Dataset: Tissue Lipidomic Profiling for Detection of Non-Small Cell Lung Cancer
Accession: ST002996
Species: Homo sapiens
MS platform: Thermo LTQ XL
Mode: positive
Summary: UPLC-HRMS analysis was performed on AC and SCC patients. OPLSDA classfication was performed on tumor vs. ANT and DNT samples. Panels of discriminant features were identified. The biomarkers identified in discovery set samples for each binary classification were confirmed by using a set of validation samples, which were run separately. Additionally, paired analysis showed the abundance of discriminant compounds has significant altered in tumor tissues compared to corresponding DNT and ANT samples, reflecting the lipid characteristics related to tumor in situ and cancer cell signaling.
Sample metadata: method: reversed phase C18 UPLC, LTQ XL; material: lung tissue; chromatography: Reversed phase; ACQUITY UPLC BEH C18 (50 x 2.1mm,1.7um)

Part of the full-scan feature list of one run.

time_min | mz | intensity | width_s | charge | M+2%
16.10 | 1056.8246 | 1.0e5 | 9 | 1 | 14
16.10 | 1007.8180 | 1.6e4 | 9 | 1 | -
16.10 | 429.4059 | 7.3e3 | 44 | 1 | -
16.11 | 900.7433 | 1.2e4 | 12 | 1 | 18
16.11 | 990.7898 | 9.5e3 | 12 | 1 | -
16.13 | 896.7156 | 4.3e4 | 8 | 1 | 16
16.15 | 874.7288 | 2.9e4 | 9 | 1 | 14
16.15 | 130.1591 | 9.4e3 | 40 | - | -
16.15 | 999.7443 | 8.2e3 | 8 | 1 | -
16.17 | 973.7293 | 7.8e4 | 7 | 1 | 18
16.17 | 110.5340 | 9.8e3 | 7 | - | -
16.17 | 1010.8195 | 8.6e3 | 5 | 1 | -
16.19 | 107.7549 | 7.2e4 | 5 | - | -
16.19 | 989.7019 | 3.1e4 | 7 | 1 | 23
16.19 | 107.8664 | 2.3e4 | 8 | - | -
16.19 | 758.7038 | 9.3e3 | 8 | 1 | -
16.21 | 994.3321 | 2.0e4 | 11 | 1 | 66
16.22 | 125.4823 | 1.1e4 | 5 | - | -
16.22 | 125.5933 | 1.1e4 | 4 | - | -
16.22 | 125.3711 | 9.7e3 | 4 | - | -
16.24 | 941.8051 | 9.2e3 | 10 | 1 | 22
16.26 | 863.6966 | 8.1e4 | 7 | 1 | 15
16.26 | 908.7519 | 7.7e4 | 9 | 1 | 15
16.26 | 892.7412 | 4.9e4 | 20 | 1 | -
16.26 | 901.6484 | 2.3e4 | 8 | 1 | 17
16.26 | 1051.8434 | 1.6e4 | 10 | 1 | 25
16.26 | 924.7450 | 9.6e3 | 10 | 1 | -
16.26 | 220.1835 | 7.5e3 | 9 | 2 | -
16.28 | 922.7644 | 2.2e4 | 8 | 1 | 36
16.28 | 197.2273 | 8.6e3 | 3 | - | -
16.31 | 104.9766 | 7.4e4 | 7 | - | -
16.31 | 1020.8042 | 5.3e4 | 7 | 1 | -
16.31 | 105.0881 | 4.8e4 | 8 | - | -
16.31 | 1001.8277 | 2.8e4 | 7 | 1 | 18
16.31 | 921.7468 | 2.5e4 | 9 | - | -
16.31 | 897.7658 | 8.2e3 | 13 | - | -
16.33 | 949.7274 | 3.9e4 | 6 | 1 | 23
16.33 | 817.7137 | 2.5e4 | 10 | - | -
16.33 | 1465.9972 | 2.0e4 | 22 | - | -
16.33 | 965.7010 | 1.8e4 | 6 | 1 | 20
16.33 | 1027.8434 | 1.3e4 | 8 | 1 | 37
16.33 | 197.2333 | 9.8e3 | 12 | - | -
16.33 | 923.7126 | 9.4e3 | 18 | 1 | -
16.33 | 984.8003 | 7.6e3 | 8 | 1 | -
16.34 | 116.1433 | 2.8e4 | 61 | - | -
16.34 | 102.0859 | 1.2e4 | 8 | - | -
16.36 | 107.8673 | 3.0e4 | 11 | - | -
16.36 | 107.9788 | 1.9e4 | 10 | - | -
16.38 | 842.7265 | 4.5e4 | 18 | 1 | -
16.38 | 975.7431 | 1.4e4 | 11 | 1 | -
16.38 | 682.6726 | 1.2e4 | 7 | 1 | -
16.40 | 1058.8392 | 3.8e4 | 10 | 1 | 20
16.40 | 694.6150 | 1.4e4 | 8 | 1 | -
16.42 | 1032.8234 | 3.7e4 | 9 | 1 | 18
16.44 | 110.7581 | 3.4e4 | 8 | - | -
16.44 | 110.8696 | 2.3e4 | 7 | - | -
16.44 | 724.6833 | 1.2e4 | 9 | 1 | -
16.44 | 1001.7588 | 1.2e4 | 8 | 1 | -
16.44 | 906.7567 | 8.9e3 | 9 | 1 | -
16.45 | 1022.8206 | 6.3e4 | 8 | 1 | -
16.45 | 766.6950 | 5.7e4 | 8 | 1 | 8
16.45 | 740.6784 | 2.1e4 | 7 | 1 | 11
16.45 | 133.8178 | 1.3e4 | 4 | - | -
16.45 | 899.7121 | 1.3e4 | 15 | 1 | -
16.45 | 133.7068 | 1.3e4 | 5 | - | -
16.45 | 133.5955 | 9.4e3 | 4 | - | -
16.47 | 792.7108 | 8.5e4 | 9 | 1 | 8
16.47 | 1464.9961 | 1.9e4 | 23 | - | -
16.47 | 1068.3517 | 1.3e4 | 7 | 1 | 85
16.49 | 818.7265 | 8.7e4 | 11 | 1 | 14
16.49 | 197.2384 | 1.2e4 | 7 | - | -
16.49 | 856.7414 | 1.1e4 | 11 | 1 | -
16.49 | 932.7717 | 1.0e4 | 7 | - | -
16.51 | 1440.9954 | 4.7e4 | 19 | - | -
16.51 | 1048.8352 | 2.6e4 | 9 | 1 | -
16.52 | 1468.0791 | 9.9e3 | 22 | - | -
16.54 | 875.7126 | 1.6e4 | 15 | 1 | 22
16.54 | 197.2337 | 9.8e3 | 4 | - | -
16.56 | 108.0912 | 4.1e4 | 10 | - | -
16.56 | 108.2027 | 2.8e4 | 8 | - | -
16.56 | 975.8137 | 2.4e4 | 6 | 1 | -
16.56 | 873.7669 | 2.2e4 | 11 | - | -
16.56 | 882.7564 | 1.3e4 | 11 | 1 | 20
16.56 | 897.8120 | 8.3e3 | 9 | - | -
16.57 | 163.0045 | 9.4e4 | 20 | - | -
16.57 | 163.1160 | 8.4e4 | 19 | - | -
16.57 | 1471.9649 | 3.0e4 | 20 | 1 | -
16.57 | 688.6043 | 2.8e4 | 7 | 1 | 13
16.57 | 908.7732 | 1.8e4 | 10 | 1 | 18
16.57 | 946.8382 | 1.0e4 | 8 | 1 | -
16.57 | 969.8374 | 8.2e3 | 7 | - | -
16.57 | 754.6937 | 7.4e3 | 13 | 1 | -
16.59 | 920.8220 | 1.3e4 | 8 | - | -
16.61 | 105.3120 | 7.3e4 | 9 | - | -
16.61 | 951.7428 | 2.9e4 | 8 | 1 | -
16.61 | 1449.9833 | 2.4e4 | 12 | 1 | -
16.61 | 967.7172 | 1.2e4 | 9 | 1 | -
16.61 | 977.7595 | 9.8e3 | 12 | - | -
16.61 | 110.9817 | 7.7e3 | 8 | - | -
16.62 | 925.7279 | 5.1e4 | 7 | 1 | -
16.62 | 941.7012 | 2.0e4 | 7 | 1 | -
16.62 | 780.7098 | 1.5e4 | 12 | 1 | -
16.62 | 962.8191 | 1.0e4 | 8 | 1 | -
16.64 | 1441.9993 | 4.5e4 | 20 | - | -
16.64 | 1134.8939 | 1.3e4 | 7 | 1 | 28
16.64 | 807.7285 | 1.0e4 | 15 | - | -
16.64 | 921.7413 | 9.9e3 | 9 | - | -
16.64 | 921.8255 | 8.5e3 | 11 | - | -
16.64 | 1466.9482 | 8.2e3 | 19 | 1 | -
16.65 | 1050.8504 | 3.5e4 | 11 | 1 | 32
16.69 | 884.7740 | 3.7e4 | 10 | 1 | -
16.69 | 858.7578 | 3.6e4 | 9 | 1 | 15
16.69 | 806.7250 | 1.9e4 | 12 | - | -
16.69 | 923.8375 | 1.2e4 | 7 | - | -
16.69 | 1143.3709 | 1.1e4 | 7 | 1 | 33
16.69 | 897.8231 | 1.1e4 | 9 | - | -
16.70 | 927.7434 | 4.8e4 | 9 | 1 | 20
16.70 | 832.7413 | 1.6e4 | 14 | 1 | 15
16.70 | 926.7988 | 1.1e4 | 8 | - | -
16.72 | 901.7281 | 4.8e4 | 8 | 1 | 18
16.72 | 943.7171 | 1.8e4 | 8 | 1 | -
16.72 | 917.7029 | 1.7e4 | 8 | 1 | -
16.72 | 938.8200 | 8.9e3 | 8 | 1 | -
16.72 | 964.8351 | 7.9e3 | 10 | 1 | -
16.72 | 940.7971 | 7.8e3 | 9 | 1 | -
16.72 | 960.8025 | 7.7e3 | 14 | 1 | -
16.74 | 922.8238 | 1.8e4 | 7 | - | -
16.74 | 922.7530 | 1.6e4 | 12 | 1 | -
16.74 | 897.8078 | 1.3e4 | 11 | - | -
16.75 | 163.2278 | 4.5e4 | 28 | - | -
16.75 | 934.7876 | 2.1e4 | 14 | 1 | -
16.75 | 163.3396 | 1.9e4 | 16 | - | -
16.75 | 1451.9948 | 1.5e4 | 21 | - | -
16.77 | 197.2285 | 1.7e4 | 9 | - | -
16.79 | 794.7263 | 7.4e4 | 10 | 1 | 11
16.79 | 1454.0079 | 7.6e3 | 8 | - | -
16.82 | 100.0901 | 6.6e4 | 8 | - | -
16.82 | 108.3151 | 3.6e4 | 12 | - | -
16.82 | 768.7098 | 3.1e4 | 8 | 1 | 11
16.82 | 893.7024 | 2.7e4 | 8 | 1 | 20
16.82 | 197.2321 | 2.4e4 | 4 | - | -
16.82 | 902.8005 | 2.2e4 | 8 | - | -
16.82 | 899.7637 | 2.2e4 | 9 | - | -
16.82 | 108.4266 | 1.7e4 | 9 | - | -
16.82 | 914.8195 | 1.4e4 | 9 | 1 | 21
16.82 | 199.0971 | 1.3e4 | 14 | - | -
16.82 | 940.8357 | 1.3e4 | 10 | - | -
16.82 | 1474.9852 | 1.1e4 | 24 | - | -
16.82 | 664.6046 | 1.1e4 | 10 | - | -
16.82 | 916.7980 | 9.8e3 | 9 | 1 | -
16.83 | 851.7134 | 1.6e4 | 11 | 1 | 17
16.83 | 920.7214 | 1.5e4 | 16 | - | -
16.83 | 218.1965 | 1.0e4 | 8 | - | -
16.83 | 224.7003 | 7.8e3 | 10 | - | -
16.85 | 804.7822 | 1.3e4 | 8 | 1 | -
16.85 | 898.8697 | 9.9e3 | 16 | - | -
16.86 | 877.7288 | 8.1e4 | 10 | 1 | 15
16.86 | 1444.0135 | 2.8e4 | 21 | - | -
16.86 | 936.8037 | 1.7e4 | 17 | - | -
16.86 | 1337.1903 | 1.6e4 | 8 | 1 | 37
16.86 | 1452.9989 | 1.2e4 | 12 | - | -
16.86 | 1478.0154 | 1.2e4 | 18 | 1 | -
16.86 | 948.8386 | 1.0e4 | 19 | - | -
16.88 | 872.7447 | 2.7e4 | 6 | 1 | 15
16.88 | 898.7569 | 2.4e4 | 17 | - | -
16.88 | 1136.9098 | 1.9e4 | 8 | 1 | 31
16.88 | 899.8311 | 1.6e4 | 16 | - | -
16.88 | 873.8166 | 1.5e4 | 9 | - | -
16.88 | 1473.9792 | 1.2e4 | 35 | - | -
16.88 | 979.7745 | 8.3e3 | 10 | - | -
16.89 | 910.7885 | 4.2e4 | 10 | 1 | -
16.89 | 1389.2226 | 3.0e4 | 7 | 1 | 53
16.89 | 151.5816 | 9.5e3 | 4 | - | -
16.89 | 1499.9886 | 8.0e3 | 15 | - | -
16.91 | 369.3528 | 5.7e4 | 7 | 1 | -
16.91 | 1443.0084 | 3.4e4 | 27 | - | -
16.91 | 930.7910 | 2.2e4 | 8 | 1 | 25
16.91 | 197.2239 | 1.9e4 | 4 | - | -
16.91 | 1368.1602 | 1.3e4 | 6 | 1 | 43
16.91 | 199.0941 | 1.2e4 | 7 | - | -
16.91 | 386.3791 | 1.0e4 | 6 | - | -
16.91 | 969.7325 | 9.5e3 | 14 | - | -
16.93 | 105.5360 | 6.8e4 | 18 | 3 | -
16.93 | 953.7586 | 3.7e4 | 6 | 1 | -
16.93 | 904.7757 | 2.3e4 | 7 | 1 | -
16.93 | 782.7255 | 2.0e4 | 9 | 1 | -
16.93 | 937.8062 | 1.1e4 | 19 | - | -
16.93 | 970.7345 | 9.6e3 | 6 | 1 | -
16.93 | 963.8264 | 8.6e3 | 8 | - | -
16.93 | 925.7603 | 8.0e3 | 8 | - | -
16.93 | 1079.8851 | 7.3e3 | 7 | 1 | -
16.94 | 105.7599 | 6.0e4 | 10 | - | -
16.96 | 834.7578 | 7.6e4 | 9 | 1 | -
16.96 | 808.7413 | 3.9e4 | 11 | 1 | -
16.96 | 955.7743 | 2.8e4 | 12 | 1 | 23
16.96 | 197.2303 | 1.5e4 | 5 | - | -
16.97 | 924.7697 | 2.1e4 | 12 | 1 | -
16.97 | 925.7730 | 1.4e4 | 10 | - | -
16.97 | 950.7811 | 1.0e4 | 9 | 1 | -
16.97 | 1479.0129 | 7.7e3 | 3 | - | -
